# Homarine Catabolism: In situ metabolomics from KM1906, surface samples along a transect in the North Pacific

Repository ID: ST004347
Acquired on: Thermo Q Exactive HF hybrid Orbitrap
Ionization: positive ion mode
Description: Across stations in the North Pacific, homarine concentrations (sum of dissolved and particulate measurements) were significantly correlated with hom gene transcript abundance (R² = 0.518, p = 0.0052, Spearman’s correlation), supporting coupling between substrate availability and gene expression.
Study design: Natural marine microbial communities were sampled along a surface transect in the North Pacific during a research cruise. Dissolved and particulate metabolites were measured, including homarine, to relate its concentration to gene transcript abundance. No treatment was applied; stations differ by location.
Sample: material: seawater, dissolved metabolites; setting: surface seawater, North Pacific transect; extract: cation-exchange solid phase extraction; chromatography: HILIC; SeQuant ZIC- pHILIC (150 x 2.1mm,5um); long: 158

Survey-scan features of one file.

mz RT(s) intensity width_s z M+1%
338.885 879 2.4e4 8 - -
261.121 879 1.9e4 55 - -
357.099 879 1.7e4 43 - -
124.040 879 1.6e4 29 - -
250.051 880 2.2e4 41 - -
442.860 880 1.7e4 16 - -
73.077 880 1.6e4 60 - -
84.081 880 1.6e4 7 - -
108.045 880 1.5e4 24 - -
205.947 880 1.4e4 7 - -
240.918 882 2.5e4 30 - -
294.973 882 1.5e4 39 - -
72.045 883 1.7e4 83 - -
268.893 883 1.7e4 26 - -
334.090 883 1.6e4 34 - -
280.900 883 1.5e4 20 - -
168.946 884 5.2e4 34 - -
294.952 884 4.4e4 39 - -
186.953 884 2.0e4 24 - -
478.866 885 5.3e4 48 - -
136.950 885 2.7e4 24 - -
356.881 885 2.7e4 23 - -
186.944 885 2.0e4 38 - -
382.130 885 1.7e4 61 - -
227.277 885 1.7e4 27 - -
275.928 885 1.6e4 33 - -
195.122 885 1.5e4 16 - -
130.061 885 1.5e4 23 - -
234.077 886 7.7e4 43 - -
140.959 886 4.3e4 40 - -
381.881 886 1.5e4 53 - -
107.967 886 1.4e4 27 - -
144.928 887 6.6e4 37 - -
208.935 887 1.8e4 41 - -
141.047 887 1.6e4 39 - -
268.250 887 1.6e4 23 - -
379.902 887 1.5e4 14 - -
89.108 888 4.8e4 189 - -
126.092 888 1.4e4 19 - -
218.936 889 5.1e4 37 - -
203.956 889 4.6e4 36 - -
444.895 889 1.5e4 11 - -
142.948 890 3.6e4 47 - -
99.067 890 2.2e4 137 - -
124.041 890 1.9e4 23 - -
502.881 890 1.7e4 33 - -
369.135 890 1.7e4 34 - -
121.101 890 1.5e4 59 - -
109.076 891 1.8e4 49 - -
185.154 891 1.6e4 148 - -
234.918 892 4.3e4 27 - -
220.925 892 3.0e4 27 - -
164.930 892 3.0e4 20 - -
338.870 892 2.2e4 31 - -
261.143 892 1.6e4 26 - -
170.118 892 1.6e4 25 - -
274.894 892 1.5e4 8 - -
216.095 893 5.9e4 169 - -
300.885 893 3.2e4 31 - -
249.185 893 1.7e4 44 - -
227.275 893 1.5e4 11 - -
396.395 893 1.5e4 8 - -
77.039 894 3.8e4 74 - -
195.088 894 1.7e4 80 - -
169.086 895 1.6e4 38 - -
278.903 895 7.5e4 35 - -
420.332 895 1.9e4 133 - -
193.002 895 1.8e4 97 - -
340.348 895 1.8e4 40 - -
140.107 895 1.7e4 11 - -
200.968 895 1.5e4 25 - -
441.903 895 1.5e4 19 - -
202.922 896 6.5e4 37 - -
156.991 896 2.2e4 49 - -
335.978 897 2.0e4 28 - -
89.060 897 1.4e4 89 - -
476.891 898 2.1e4 66 - -
186.149 898 1.7e4 40 - -
129.091 898 1.6e4 76 - -
120.972 899 2.2e4 28 - -
166.065 899 1.6e4 134 - -
479.863 900 2.4e4 37 - -
207.018 900 2.1e4 75 - -
214.984 900 1.6e4 40 - -
521.876 900 1.4e4 5 - -
284.295 901 1.5e4 39 - -
397.916 902 5.2e4 181 - -
277.098 903 1.7e4 42 - -
178.986 905 2.0e4 67 - -
212.165 905 1.7e4 149 - -
404.859 905 1.6e4 31 - -
482.837 906 1.9e4 40 - -
124.041 906 1.6e4 27 - -
456.883 907 3.1e4 10 - -
660.816 907 1.5e4 34 - -
475.893 908 3.5e4 16 - -
552.871 908 3.2e4 18 - -
600.850 908 2.8e4 43 - -
139.988 908 2.6e4 70 - -
547.916 908 2.4e4 41 - -
232.114 908 1.7e4 46 - -
106.972 908 1.7e4 34 - -
288.290 908 1.5e4 32 - -
60.058 909 3.9e4 15 - -
227.277 909 1.8e4 98 - -
505.861 909 1.6e4 32 - -
182.027 909 1.5e4 16 - -
537.166 909 1.5e4 24 - -
520.356 910 1.7e4 30 - -
111.039 910 1.5e4 9 - -
398.913 910 3.3e4 84 - -
162.907 910 1.6e4 31 - -
518.901 911 4.2e4 21 1 33
208.127 911 2.0e4 107 - -
678.827 911 1.7e4 31 - -
213.279 911 1.5e4 33 - -
604.821 911 1.5e4 50 - -
416.862 911 1.4e4 47 - -
320.969 912 1.8e4 12 - -
109.065 912 1.6e4 16 - -
230.248 912 1.5e4 23 - -
105.043 913 3.2e4 25 - -
383.877 914 1.9e4 46 - -
60.058 915 3.2e4 8 - -
75.094 917 1.7e4 15 - -
622.876 917 1.6e4 13 - -
229.199 921 1.6e4 45 - -
502.882 921 1.4e4 18 - -
300.928 923 3.6e4 178 - -
366.918 923 2.3e4 11 - -
416.373 923 1.6e4 63 - -
597.878 923 1.5e4 20 - -
462.147 924 1.6e4 42 - -
700.853 924 1.6e4 26 - -
189.114 925 1.8e4 39 - -
579.867 925 1.8e4 66 - -
81.070 925 1.5e4 8 - -
590.926 925 1.4e4 7 - -
288.940 926 1.5e4 15 - -
521.876 928 1.5e4 36 - -
572.916 928 1.4e4 12 - -
651.890 930 1.8e4 91 - -
440.923 930 1.5e4 14 - -
124.040 930 1.5e4 31 - -
86.097 931 2.3e4 16 - -
107.061 931 2.0e4 25 - -
144.081 931 1.6e4 18 - -
168.123 931 1.5e4 25 - -
120.056 932 4.6e4 13 - -
96.056 932 4.5e4 18 - -
85.051 932 4.2e4 21 - -
137.057 932 3.6e4 8 - -
113.046 932 2.3e4 8 - -
517.905 932 2.1e4 88 - -
209.154 932 2.0e4 17 - -
109.076 932 2.0e4 23 - -
106.066 932 1.7e4 9 - -
123.055 933 3.8e4 17 - -
70.041 933 2.0e4 30 - -
360.180 933 1.4e4 13 - -
97.051 934 2.4e4 22 - -
73.077 934 1.7e4 91 - -
227.201 934 1.7e4 45 - -
256.264 935 5.5e4 68 - -
313.983 935 5.0e4 154 - -
195.122 935 1.9e4 90 - -
93.045 935 1.9e4 127 - -
356.280 935 1.8e4 7 - -
548.869 935 1.8e4 107 - -
82.066 935 1.6e4 9 - -
214.905 935 1.5e4 11 - -
139.050 935 1.5e4 25 - -
60.058 936 4.1e4 26 - -
130.061 936 1.7e4 103 - -
108.045 937 1.7e4 34 - -
596.879 938 3.4e4 65 1 47
357.973 938 3.3e4 85 - -
213.160 938 2.4e4 32 - -
93.041 938 1.8e4 50 - -
435.951 939 3.2e4 117 - -
626.846 939 2.1e4 60 - -
202.144 939 1.7e4 30 - -
314.147 940 1.5e4 39 - -
172.170 940 1.4e4 10 - -
522.873 942 3.3e4 157 1 35
320.969 942 2.0e4 129 - -
169.086 942 1.9e4 81 - -
241.003 942 1.8e4 73 - -
135.067 942 1.8e4 28 - -
416.861 942 1.4e4 15 - -
244.933 943 4.9e4 164 - -
216.160 943 1.8e4 114 - -
537.167 943 1.6e4 19 - -
84.045 943 1.5e4 17 - -
674.856 943 1.4e4 49 - -
115.050 944 2.0e4 135 - -
81.070 944 1.6e4 40 - -
127.112 944 1.5e4 70 - -
591.923 945 2.3e4 72 - -
496.935 945 1.6e4 22 - -
261.121 945 1.5e4 19 - -
682.843 945 1.5e4 38 - -
227.201 945 1.5e4 11 - -
165.091 945 1.5e4 10 - -
500.890 946 4.8e4 130 - -
189.114 946 1.9e4 57 - -
700.853 946 1.8e4 49 - -
104.107 946 1.6e4 75 - -
213.077 946 1.5e4 26 - -
295.973 947 2.8e4 60 - -
157.122 947 1.7e4 56 - -
503.865 947 1.6e4 36 - -
469.938 949 7.2e4 178 1 33
113.060 949 2.0e4 308 - -
60.058 950 4.4e4 37 - -
444.895 950 3.1e4 40 - -
578.868 951 4.2e4 102 - -
182.027 951 1.6e4 40 - -
604.865 952 2.1e4 11 - -
89.060 952 1.6e4 17 - -
249.185 952 1.5e4 19 - -
72.045 955 1.5e4 15 - -
573.912 956 2.9e4 85 - -
502.882 956 2.0e4 77 - -
625.850 956 1.7e4 16 - -
599.909 956 1.5e4 17 - -
519.901 957 1.6e4 17 - -
84.058 958 1.7e4 98 - -
547.915 958 1.6e4 18 - -
135.067 959 1.8e4 8 - -
124.041 960 1.6e4 33 - -
63.064 960 1.4e4 80 - -
462.147 961 1.9e4 119 - -
544.879 961 1.8e4 23 - -
234.116 961 1.6e4 9 - -
422.913 962 2.3e4 41 - -
358.201 963 1.6e4 30 - -
340.348 963 1.5e4 26 - -
140.107 963 1.5e4 24 - -
443.899 964 1.9e4 67 - -
124.097 964 1.7e4 76 - -
513.946 965 2.9e4 111 - -
417.957 965 1.8e4 40 - -
390.964 966 5.3e4 129 - -
133.097 966 2.4e4 55 - -
704.824 966 1.8e4 75 - -
151.097 966 1.7e4 32 - -
512.949 966 1.6e4 34 - -
165.068 966 1.4e4 6 - -
124.041 970 1.5e4 10 - -
494.938 972 1.9e4 81 - -
111.117 972 1.5e4 51 - -
703.827 972 1.9e4 11 - -
501.889 973 1.9e4 18 - -
539.924 974 1.4e4 9 - -
392.960 975 4.6e4 153 - -
495.935 975 4.0e4 112 1 36
656.845 975 2.6e4 14 - -
384.403 975 1.9e4 63 - -
227.201 975 1.5e4 19 - -
579.867 976 2.1e4 23 - -
358.202 976 2.0e4 6 - -
304.176 976 1.5e4 24 - -
158.118 976 1.5e4 25 - -
243.937 976 1.4e4 33 - -
212.212 977 1.5e4 46 - -
121.101 977 1.4e4 39 - -
393.958 978 2.8e4 37 - -
127.087 978 1.9e4 140 - -
82.053 978 1.8e4 45 - -
426.884 978 1.7e4 84 - -
157.122 978 1.6e4 73 - -
184.889 978 1.4e4 43 - -
379.902 978 1.4e4 23 - -
106.066 979 1.5e4 14 - -
213.077 979 1.5e4 38 - -
577.871 980 2.0e4 130 - -
73.065 981 2.2e4 41 - -
109.076 981 1.9e4 10 - -
519.901 981 1.5e4 25 - -
284.295 983 1.7e4 28 - -
356.280 983 1.6e4 22 - -
93.070 983 1.5e4 72 - -
124.041 984 1.6e4 10 - -
170.154 985 1.8e4 128 - -
96.053 986 2.1e4 27 - -
468.942 986 2.0e4 177 - -
77.039 987 4.2e4 70 - -
156.102 987 1.5e4 32 - -
128.082 987 1.5e4 12 - -
280.163 987 1.5e4 11 - -
142.086 987 1.4e4 16 - -
231.159 988 2.7e4 7 - -
162.907 988 1.8e4 56 - -
121.029 988 1.6e4 13 - -
174.113 989 1.8e4 63 - -
93.041 989 1.6e4 22 - -
123.081 989 1.5e4 10 - -
154.086 991 1.6e4 40 - -
233.122 991 1.4e4 8 - -
155.118 992 1.6e4 11 - -
369.135 994 1.7e4 7 - -
523.872 994 1.5e4 15 - -
229.199 995 1.5e4 9 - -
416.373 996 1.6e4 8 - -
77.039 997 3.9e4 9 - -
504.862 997 3.2e4 141 1 46
149.117 997 1.6e4 63 - -
202.144 997 1.5e4 101 - -
380.894 997 1.5e4 4 - -
243.937 999 1.8e4 8 - -
170.118 1000 1.8e4 22 - -
166.050 1001 1.7e4 242 - -
356.280 1003 1.6e4 37 - -
321.914 1006 3.6e4 83 - -
179.064 1006 1.5e4 45 - -
210.197 1006 1.5e4 11 - -
249.185 1006 1.4e4 61 - -
230.175 1007 1.9e4 211 - -
521.876 1009 2.0e4 72 - -
384.403 1009 1.8e4 63 - -
280.163 1009 1.5e4 13 - -
362.929 1010 2.9e4 83 - -
625.849 1010 1.5e4 38 - -
111.039 1011 1.6e4 8 - -
100.051 1011 1.5e4 24 - -
234.134 1014 2.0e4 31 - -
312.987 1014 1.6e4 79 - -
303.903 1014 1.6e4 28 - -
704.824 1014 1.6e4 53 - -
124.041 1015 1.6e4 23 - -
360.180 1015 1.5e4 35 - -
471.936 1016 1.7e4 29 - -
678.827 1016 1.5e4 43 - -
215.164 1017 1.8e4 124 - -
340.348 1017 1.7e4 58 - -
104.107 1017 1.5e4 43 - -
473.897 1018 2.7e4 91 - -
185.154 1018 1.6e4 29 - -
579.866 1018 1.5e4 22 - -
174.113 1019 1.9e4 22 - -
135.067 1019 1.6e4 65 - -
70.041 1020 1.8e4 24 - -
97.051 1020 1.8e4 16 - -
369.135 1020 1.7e4 45 - -
229.199 1020 1.5e4 63 - -
323.910 1021 2.2e4 99 - -
581.842 1021 1.7e4 25 - -
144.081 1021 1.7e4 51 - -
451.928 1021 1.6e4 8 - -
82.053 1021 1.5e4 32 - -
119.040 1021 1.5e4 54 - -
335.978 1021 1.4e4 9 - -
479.863 1022 2.1e4 22 - -
477.869 1022 1.7e4 16 - -
547.916 1022 1.7e4 77 - -
395.920 1023 6.1e4 108 - -
499.894 1023 2.2e4 25 - -
604.821 1023 1.8e4 37 - -
172.097 1023 1.5e4 16 - -
317.943 1023 1.5e4 60 - -
112.087 1023 1.5e4 26 - -
124.041 1024 1.9e4 22 - -
503.864 1024 1.7e4 31 - -
599.853 1024 1.7e4 14 - -
379.902 1024 1.7e4 68 - -
207.018 1024 1.6e4 67 - -
121.076 1024 1.5e4 15 - -
158.118 1025 1.5e4 15 - -
143.011 1026 1.4e4 31 - -
277.098 1027 1.7e4 97 - -
314.147 1027 1.6e4 17 - -
101.079 1027 1.5e4 37 - -
447.347 1028 1.5e4 16 - -
284.295 1029 1.9e4 33 - -
106.066 1029 1.7e4 16 - -
149.117 1029 1.5e4 22 - -
399.891 1030 6.3e4 91 - -
471.936 1030 2.0e4 15 - -
159.149 1030 1.7e4 77 - -
127.087 1030 1.6e4 51 - -
173.081 1032 1.5e4 8 - -
451.928 1032 1.5e4 17 - -
582.839 1033 2.8e4 73 - -
595.882 1033 1.8e4 94 - -
195.122 1033 1.5e4 26 - -
170.118 1033 1.5e4 22 - -
105.070 1033 1.5e4 11 - -
60.058 1034 2.9e4 46 - -
420.332 1034 2.5e4 84 - -
266.915 1034 2.3e4 77 - -
404.859 1034 1.9e4 52 - -
482.837 1034 1.9e4 43 - -
140.107 1034 1.8e4 29 - -
478.866 1035 5.1e4 55 - -
440.906 1035 3.0e4 75 - -
261.121 1035 1.7e4 51 - -
169.086 1035 1.7e4 86 - -
501.888 1035 1.5e4 14 - -
278.903 1036 6.4e4 55 - -
